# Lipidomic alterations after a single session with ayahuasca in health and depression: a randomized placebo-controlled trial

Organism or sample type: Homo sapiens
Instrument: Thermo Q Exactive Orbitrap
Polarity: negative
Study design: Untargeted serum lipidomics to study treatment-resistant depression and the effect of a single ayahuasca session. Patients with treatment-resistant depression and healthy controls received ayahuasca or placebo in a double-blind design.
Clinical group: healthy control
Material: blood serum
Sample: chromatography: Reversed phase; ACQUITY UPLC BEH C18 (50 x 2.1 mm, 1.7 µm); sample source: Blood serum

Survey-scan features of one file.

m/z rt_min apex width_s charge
229.1080 5.49 8.9e4 38 -
333.1557 5.49 8.5e4 13 -
141.0117 5.51 2.7e5 26 -
470.2608 5.51 1.3e5 35 -
257.2397 5.51 1.1e5 14 -
113.0609 5.51 1.0e5 111 -
513.3029 5.51 8.2e4 10 -
418.3255 5.51 8.1e4 10 -
141.0626 5.52 1.2e5 6 -
378.9852 5.52 9.1e4 102 -
251.1483 5.52 7.3e4 20 -
316.9251 5.52 7.2e4 10 -
140.9726 5.53 1.3e5 41 -
279.9181 5.53 1.1e5 15 -
188.9719 5.53 8.6e4 30 -
490.8735 5.53 8.2e4 9 -
153.0922 5.53 6.8e4 7 -
299.1865 5.53 6.2e4 8 -
347.8784 5.54 7.6e4 18 -
146.9184 5.54 6.7e4 10 -
275.0263 5.56 6.3e4 3 -
261.1344 5.56 6.3e4 6 -
369.3010 5.57 8.3e4 17 -
111.0200 5.57 7.1e4 4 -
508.8128 5.57 6.1e4 13 -
299.1500 5.58 8.3e4 23 -
173.0456 5.58 7.0e4 13 -
226.1450 5.58 6.9e4 10 -
192.1394 5.58 6.7e4 11 -
343.1763 5.59 7.8e4 19 -
413.2207 5.59 7.5e4 41 -
221.8005 5.59 7.2e4 10 -
256.9582 5.59 6.3e4 9 -
217.0865 5.60 1.2e5 13 -
298.2470 5.60 7.1e4 12 -
522.2392 5.60 6.5e4 7 -
276.9430 5.62 8.8e4 21 -
189.0074 5.62 6.8e4 9 -
112.0017 5.63 8.1e4 67 -
375.1660 5.63 7.0e4 8 -
184.0980 5.63 6.1e4 10 -
146.9721 5.64 1.2e5 17 -
129.0194 5.64 8.0e4 11 -
140.9738 5.65 9.4e4 8 -
431.2285 5.65 9.0e4 31 -
492.2468 5.65 7.6e4 17 -
178.1238 5.65 6.1e4 5 -
141.0119 5.68 2.7e5 22 -
216.9203 5.68 9.1e4 7 -
424.8563 5.68 8.3e4 67 -
319.0338 5.68 8.0e4 24 -
428.9152 5.68 6.7e4 12 -
291.0078 5.68 6.5e4 14 -
267.2332 5.69 1.1e5 25 -
186.1137 5.69 8.8e4 47 -
229.1444 5.69 7.9e4 9 -
333.1556 5.69 7.6e4 5 -
211.9312 5.70 7.5e4 15 -
171.0662 5.70 7.4e4 4 -
219.9992 5.70 7.1e4 5 -
127.0765 5.70 6.6e4 28 -
234.9287 5.72 7.6e4 123 -
111.0201 5.73 7.8e4 10 -
182.9887 5.73 7.6e4 10 -
301.1294 5.73 7.1e4 17 -
403.1972 5.73 6.7e4 14 -
469.3115 5.74 7.3e4 7 -
173.0454 5.74 6.2e4 8 -
259.1553 5.75 8.2e4 99 -
169.0171 5.75 7.8e4 30 -
301.1656 5.75 7.1e4 15 -
327.2542 5.75 6.4e4 13 -
224.0232 5.76 1.0e5 7 -
218.9633 5.76 8.4e4 6 -
301.0777 5.76 7.2e4 18 -
371.1710 5.78 6.7e4 5 -
217.0891 5.79 1.3e5 19 -
117.0558 5.79 1.0e5 102 -
375.2937 5.79 8.5e4 63 -
147.0135 5.79 6.6e4 27 -
270.2524 5.80 9.5e4 23 -
142.9098 5.80 7.7e4 46 -
271.1191 5.80 6.7e4 18 -
141.0117 5.81 2.6e5 18 -
381.3376 5.81 1.0e5 104 -
233.9787 5.81 9.5e4 10 -
194.9281 5.81 9.5e4 56 -
591.2796 5.81 8.4e4 4 -
375.2026 5.81 7.6e4 10 -
283.1917 5.81 7.4e4 32 -
128.0047 5.81 6.4e4 10 -
216.9201 5.83 1.2e5 6 -
140.9736 5.83 1.0e5 7 -
223.7984 5.83 7.9e4 25 -
490.8739 5.83 7.7e4 3 -
227.0924 5.83 6.9e4 6 -
257.1031 5.83 6.8e4 8 -
345.1556 5.83 6.7e4 10 -
159.1027 5.84 9.4e4 121 -
186.1136 5.85 8.5e4 13 -
285.2072 5.85 8.4e4 24 -
206.9805 5.85 6.6e4 15 -
379.2522 5.86 3.7e5 7 1
365.2672 5.86 3.3e5 8 1
237.9506 5.86 9.3e4 105 -
229.1444 5.86 6.6e4 10 -
428.9154 5.88 8.1e4 10 -
375.1662 5.88 6.2e4 13 -
259.1189 5.89 7.4e4 24 -
279.9181 5.90 2.3e5 7 -
146.9719 5.90 1.1e5 6 -
218.9634 5.90 6.6e4 10 -
412.8742 5.90 6.6e4 23 -
331.1764 5.90 6.4e4 15 -
213.0154 5.90 6.1e4 9 -
303.1450 5.91 7.3e4 4 -
469.3114 5.91 7.0e4 7 -
123.0565 5.92 7.4e4 27 -
227.0925 5.94 8.9e4 7 -
184.0979 5.94 7.1e4 10 -
155.1078 5.94 7.0e4 19 -
141.0117 5.95 2.4e5 17 -
146.9597 5.95 1.3e5 17 -
219.9992 5.95 8.5e4 58 -
111.0200 5.95 7.0e4 13 -
231.0873 5.95 6.8e4 8 -
435.8611 5.95 6.7e4 15 -
517.0036 5.96 6.8e4 10 -
361.1869 5.96 6.6e4 15 -
225.1498 5.97 6.5e4 4 -
149.0094 5.99 6.4e4 14 -
211.9313 6.00 9.5e4 19 -
327.1809 6.00 9.2e4 119 -
116.0798 6.00 6.4e4 6 -
251.1482 6.00 6.3e4 12 -
149.0608 6.01 8.2e4 46 -
122.0249 6.01 6.5e4 5 -
415.3067 6.02 8.5e4 13 -
221.8004 6.02 6.5e4 13 -
343.1764 6.04 7.9e4 34 -
391.3159 6.04 7.6e4 57 -
415.2339 6.04 7.4e4 50 -
217.0206 6.04 6.7e4 12 -
357.1921 6.05 9.3e4 56 -
233.9786 6.05 8.6e4 19 -
375.1663 6.05 7.7e4 31 -
301.1294 6.05 7.6e4 16 -
139.0070 6.05 6.5e4 7 -
171.0664 6.05 6.2e4 25 -
148.9701 6.06 2.9e5 409 -
141.0118 6.06 2.4e5 11 -
347.8783 6.06 7.6e4 25 -
216.9890 6.07 1.4e5 114 -
125.9000 6.08 9.4e4 39 -
431.2285 6.08 7.0e4 10 -
165.0409 6.10 9.1e4 20 -
369.3012 6.10 7.6e4 38 -
218.9634 6.10 7.2e4 4 -
201.1499 6.10 6.4e4 6 -
141.0117 6.11 2.4e5 10 -
309.2801 6.11 1.4e5 6 -
216.9175 6.11 1.4e5 44 -
255.1239 6.11 9.0e4 43 -
227.0924 6.11 7.4e4 4 -
183.0331 6.11 7.2e4 36 -
142.0121 6.12 1.1e5 4 -
372.8657 6.12 8.3e4 58 -
375.2026 6.12 6.5e4 11 -
279.9181 6.12 6.4e4 4 -
146.9720 6.13 1.1e5 13 -
183.0048 6.13 9.3e4 37 -
336.9521 6.13 8.9e4 81 -
356.9771 6.13 7.4e4 15 -
412.9505 6.15 8.7e4 16 -
136.0166 6.15 6.4e4 5 -
141.0628 6.16 1.0e5 9 -
428.9152 6.16 7.5e4 15 -
407.2655 6.16 6.6e4 7 -
172.1061 6.16 6.4e4 21 -
333.1556 6.17 9.9e4 7 -
275.0264 6.17 8.6e4 63 -
287.0448 6.17 7.5e4 9 -
345.1557 6.18 7.4e4 4 -
118.0412 6.20 1.1e5 42 -
301.0777 6.20 9.1e4 7 -
508.8130 6.20 8.3e4 41 -
543.2303 6.20 6.7e4 14 -
270.2523 6.21 1.1e5 7 -
375.2937 6.21 9.1e4 70 -
178.1238 6.21 8.2e4 6 -
217.1082 6.21 7.3e4 19 -
146.9185 6.21 6.9e4 132 -
216.9860 6.22 7.0e4 9 -
221.8004 6.22 6.3e4 20 -
838.5602 6.23 1.2e5 53 -
112.0016 6.23 7.1e4 11 -
373.8977 6.24 1.7e5 66 -
221.9993 6.24 1.1e5 10 -
117.0558 6.24 8.2e4 84 -
232.0616 6.24 7.0e4 7 -
490.8732 6.26 9.6e4 35 -
457.9986 6.26 7.5e4 11 -
361.1870 6.26 6.7e4 22 -
286.9508 6.26 6.5e4 18 -
188.9720 6.27 7.3e4 12 -
189.0075 6.27 6.6e4 9 -
139.0232 6.28 8.0e4 6 -
142.9098 6.28 6.8e4 23 -
470.2608 6.29 1.1e5 10 -
146.9598 6.29 1.1e5 10 -
130.0874 6.29 6.7e4 7 -
431.2286 6.29 6.4e4 4 -
451.8757 6.29 6.3e4 10 -
283.1918 6.31 8.9e4 43 -
319.0339 6.31 7.9e4 13 -
165.0409 6.31 7.9e4 24 -
522.2394 6.31 6.6e4 28 -
298.1563 6.32 7.2e4 6 -
550.8396 6.32 6.9e4 21 -
149.0094 6.32 6.7e4 14 -
403.3069 6.33 1.3e5 6 -
293.9456 6.33 6.3e4 8 -
224.0233 6.34 7.5e4 36 -
327.1450 6.36 6.2e4 9 -
554.3468 6.37 2.0e5 10 -
361.0121 6.37 9.3e4 60 -
303.1451 6.37 9.2e4 21 -
139.0071 6.37 8.6e4 26 -
467.3335 6.37 7.0e4 6 -
215.1653 6.38 6.4e4 57 -
213.1135 6.38 6.2e4 7 -
141.0114 6.39 2.7e5 23 -
169.0170 6.39 7.2e4 13 -
407.2654 6.39 7.0e4 23 -
217.0875 6.40 1.3e5 50 -
140.9738 6.40 9.7e4 6 -
387.2028 6.40 9.0e4 95 -
591.2802 6.40 7.7e4 24 -
225.1495 6.40 6.4e4 11 -
257.1032 6.42 8.8e4 34 -
147.0133 6.42 6.8e4 58 -
597.2177 6.43 1.2e5 90 -
294.1795 6.43 7.1e4 5 -
153.0922 6.43 6.7e4 21 -
320.9975 6.43 6.5e4 8 -
279.9180 6.44 2.0e5 4 -
233.9787 6.44 8.0e4 66 -
192.1394 6.44 7.8e4 25 -
572.8052 6.44 7.0e4 7 -
364.9283 6.45 1.0e5 12 -
203.9828 6.45 9.5e4 16 -
285.2075 6.45 6.9e4 18 -
189.0076 6.45 6.6e4 8 -
391.3058 6.45 6.6e4 6 -
839.5631 6.45 6.3e4 20 -
431.2287 6.47 8.3e4 34 -
391.3162 6.47 7.8e4 7 -
231.0874 6.47 7.0e4 22 -
127.0765 6.47 7.0e4 21 -
229.1080 6.48 7.8e4 30 -
465.2730 6.49 1.4e5 13 -
492.2468 6.49 9.5e4 21 -
469.3121 6.49 7.0e4 8 -
213.0157 6.49 6.6e4 15 -
814.5606 6.49 6.2e4 7 -
216.9199 6.50 1.2e5 4 -
125.9002 6.50 8.7e4 27 -
568.9485 6.50 6.5e4 8 -
255.9607 6.51 7.4e4 39 -
157.0357 6.51 6.7e4 4 -
412.9505 6.53 8.9e4 33 -
183.0332 6.53 7.6e4 18 -
257.2398 6.53 6.8e4 14 -
333.1556 6.54 6.8e4 26 -
217.0203 6.55 8.8e4 12 -
178.9784 6.55 6.1e4 6 -
146.9720 6.56 1.1e5 33 -
435.8611 6.56 8.4e4 27 -
407.2829 6.56 7.6e4 13 -
246.9943 6.58 1.0e5 61 -
457.9984 6.58 9.4e4 26 -
301.0778 6.58 7.9e4 21 -
469.3119 6.58 7.5e4 9 -
412.8741 6.58 6.2e4 11 -
141.0119 6.59 2.5e5 27 -
217.0860 6.59 8.9e4 4 -
313.2388 6.59 8.5e4 6 -
178.1238 6.59 7.0e4 20 -
126.9872 6.59 7.0e4 4 -
134.8651 6.60 1.9e5 171 -
248.0801 6.60 1.3e5 21 -
301.1658 6.60 7.3e4 60 -
300.2628 6.60 7.1e4 22 -
345.1554 6.61 7.5e4 25 -
846.6142 6.63 1.2e5 26 -
401.2184 6.63 1.1e5 66 -
234.9759 6.63 9.2e4 58 -
229.1443 6.63 8.0e4 50 -
136.0166 6.63 7.7e4 12 -
167.0713 6.63 6.8e4 12 -
147.9702 6.63 6.4e4 7 -
520.2817 6.64 1.6e5 9 -
216.9197 6.64 1.2e5 5 -
221.8004 6.64 8.7e4 4 -
418.3259 6.64 7.7e4 16 -
249.1498 6.64 6.9e4 44 -
125.9002 6.65 1.1e5 9 -
125.0432 6.65 9.2e4 67 -
113.0245 6.65 6.8e4 16 -
543.2299 6.66 6.8e4 16 -
424.8568 6.66 6.5e4 17 -
271.1917 6.66 6.5e4 9 -
358.9515 6.68 8.3e4 17 -
299.1499 6.68 8.1e4 90 -
291.0075 6.68 6.7e4 10 -
157.0355 6.68 6.6e4 5 -
539.3453 6.68 6.4e4 11 -
311.2957 6.68 6.3e4 10 -
141.0123 6.69 2.2e5 10 -
111.0201 6.69 7.2e4 15 -
184.0980 6.69 6.7e4 14 -
361.1871 6.69 6.6e4 4 -
442.8667 6.70 9.9e4 76 -
231.0873 6.70 6.7e4 13 -
391.3158 6.71 7.7e4 10 -
142.9098 6.71 7.6e4 43 -
569.2221 6.71 6.1e4 16 -
253.1445 6.73 8.3e4 35 -
175.0976 6.73 8.3e4 29 -
227.0926 6.73 7.3e4 30 -
257.1032 6.74 9.6e4 44 -
246.9943 6.74 9.2e4 84 -
375.2026 6.74 6.3e4 11 -
465.2729 6.75 1.4e5 22 -
298.1566 6.75 8.0e4 10 -
285.2074 6.75 7.5e4 19 -
465.3423 6.76 1.4e5 7 -
123.0565 6.76 8.1e4 33 -
165.0409 6.76 7.9e4 17 -
534.8207 6.76 7.4e4 11 -
303.1451 6.76 6.3e4 9 -
391.3059 6.78 7.5e4 9 -
371.1709 6.78 6.7e4 5 -
111.0201 6.78 6.6e4 18 -
204.0264 6.79 8.6e4 35 -
216.9851 6.79 7.9e4 12 -
290.9058 6.79 7.4e4 7 -
122.0248 6.79 7.1e4 17 -
141.0114 6.80 2.6e5 35 -
378.9851 6.80 9.6e4 25 -
389.1819 6.80 7.4e4 13 -
141.0616 6.81 1.3e5 6 -
276.9315 6.81 1.0e5 53 -
149.0607 6.81 7.2e4 19 -
351.2207 6.81 7.0e4 10 -
197.0821 6.81 7.0e4 4 -
327.2541 6.82 7.3e4 5 -
356.9771 6.82 6.4e4 10 -
146.9597 6.84 1.1e5 19 -
125.9001 6.84 8.8e4 27 -
139.0071 6.84 7.0e4 10 -
184.0980 6.84 6.3e4 6 -
320.9970 6.84 6.1e4 7 -
512.8387 6.85 7.8e4 33 -
361.1871 6.85 6.8e4 10 -
112.0016 6.86 9.0e4 40 -
428.9151 6.86 7.4e4 7 -
522.2386 6.86 6.6e4 4 -
300.2627 6.86 6.1e4 13 -
131.0615 6.87 8.6e4 23 -
469.3119 6.87 6.7e4 9 -
479.3228 6.87 6.7e4 10 -
172.9619 6.87 6.2e4 13 -
369.3011 6.87 6.1e4 13 -
213.1134 6.89 8.5e4 21 -
172.1061 6.89 7.2e4 10 -
408.8699 6.90 8.9e4 36 -
183.0331 6.90 8.4e4 42 -
176.9810 6.90 6.7e4 24 -
276.9431 6.91 9.3e4 67 -
336.8939 6.92 9.5e4 62 -
375.1663 6.92 8.4e4 64 -
221.8004 6.92 7.3e4 44 -
167.0713 6.92 7.1e4 14 -
179.0714 6.92 6.4e4 6 -
405.2132 6.94 8.6e4 12 -
391.3160 6.94 6.2e4 4 -
299.1865 6.94 6.1e4 13 -
145.0870 6.95 8.9e4 85 -
188.9719 6.95 7.1e4 30 -
239.0962 6.95 6.9e4 7 -
789.6129 6.95 6.8e4 9 -
136.0166 6.95 6.5e4 7 -
332.8842 6.95 6.2e4 5 -
418.9133 6.96 6.8e4 17 -
423.3845 6.97 9.1e4 81 -
211.9315 6.97 7.6e4 16 -
245.1031 6.97 6.9e4 19 -
184.0981 6.97 6.3e4 4 -
229.0448 6.99 8.3e4 5 -
